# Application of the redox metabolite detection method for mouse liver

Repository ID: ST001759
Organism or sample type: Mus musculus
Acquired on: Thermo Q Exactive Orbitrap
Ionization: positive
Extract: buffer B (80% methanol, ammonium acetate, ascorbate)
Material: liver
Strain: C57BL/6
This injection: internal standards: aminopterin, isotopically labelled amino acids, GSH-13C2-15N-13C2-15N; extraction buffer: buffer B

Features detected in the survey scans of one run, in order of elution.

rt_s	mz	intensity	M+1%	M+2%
353	376.060	3.6e4	-	-
353	575.124	3.4e4	-	-
353	169.122	3.2e4	-	-
355	92.110	8.1e4	-	-
355	102.091	7.8e4	-	-
355	259.092	5.7e4	-	-
355	115.075	4.2e4	-	-
356	204.136	1.1e5	-	-
356	381.085	5.4e4	-	-
356	151.112	5.0e4	-	-
356	319.284	4.9e4	-	-
356	195.037	2.1e4	-	-
358	130.086	1.6e5	-	-
358	559.150	1.6e5	27	-
358	313.052	1.4e5	-	-
358	205.120	1.2e5	-	-
358	468.389	7.3e4	-	-
358	315.149	7.0e4	-	-
358	357.282	4.8e4	-	-
358	357.188	4.3e4	-	-
358	270.084	4.0e4	-	-
358	734.568	3.2e4	-	-
358	129.139	2.9e4	-	-
359	118.078	1.2e5	-	-
359	98.984	7.1e4	-	-
359	117.102	6.9e4	-	-
359	612.181	4.3e4	-	-
359	154.086	3.6e4	-	-
359	146.081	3.3e4	-	-
359	197.154	3.0e4	-	-
361	321.202	1.0e5	-	-
361	305.268	6.2e4	-	-
361	471.105	5.7e4	-	-
361	444.308	5.3e4	-	-
361	124.039	4.6e4	-	-
361	231.097	4.4e4	-	-
361	337.143	4.4e4	-	-
361	118.060	4.2e4	-	-
361	252.123	4.1e4	-	-
361	143.040	3.9e4	-	-
361	173.119	3.8e4	-	-
361	155.118	3.6e4	-	-
362	163.075	8.2e4	-	-
362	150.027	5.2e4	-	-
362	191.175	4.3e4	-	-
362	497.133	4.1e4	-	-
362	220.178	3.1e4	-	-
364	261.242	8.6e4	-	-
364	493.349	6.2e4	-	-
364	186.185	4.5e4	-	-
364	244.933	4.1e4	-	-
364	91.769	2.7e4	-	-
365	472.339	1.1e5	-	-
365	84.044	5.4e4	-	-
365	758.219	5.4e4	-	-
365	417.376	4.6e4	-	-
365	158.190	4.2e4	-	-
365	178.036	3.9e4	-	-
365	225.196	3.8e4	-	-
365	161.092	3.2e4	-	-
365	220.133	2.9e4	-	-
367	434.334	1.0e5	-	-
367	104.053	8.3e4	-	-
367	444.332	7.9e4	-	-
367	101.060	5.4e4	-	-
367	156.042	4.9e4	-	-
367	309.227	4.9e4	-	-
367	120.065	4.8e4	-	-
367	194.022	4.8e4	-	-
367	87.044	4.2e4	-	-
367	116.107	3.5e4	-	-
367	188.129	2.3e4	-	-
368	254.985	1.4e5	-	-
368	129.066	1.1e5	-	-
368	240.096	1.0e5	-	-
368	102.055	7.7e4	-	-
368	265.179	6.9e4	-	-
368	227.043	6.9e4	-	-
368	327.078	6.7e4	-	-
368	113.060	6.6e4	-	-
368	173.056	5.7e4	-	-
368	621.439	5.1e4	-	-
368	493.408	5.0e4	-	-
368	270.959	4.6e4	-	-
368	308.279	4.3e4	-	-
368	99.055	4.1e4	-	-
368	147.076	3.8e4	-	-
368	277.237	3.7e4	-	-
368	448.350	3.5e4	-	-
368	247.226	3.5e4	-	-
368	906.842	3.3e4	-	-
368	752.512	3.1e4	-	-
368	362.210	3.0e4	-	-
368	242.284	3.0e4	-	-
368	88.022	2.7e4	-	-
370	142.086	3.6e4	-	-
370	288.191	3.5e4	-	-
370	136.076	3.1e4	-	-
371	146.060	7.0e4	-	-
371	249.061	6.3e4	-	-
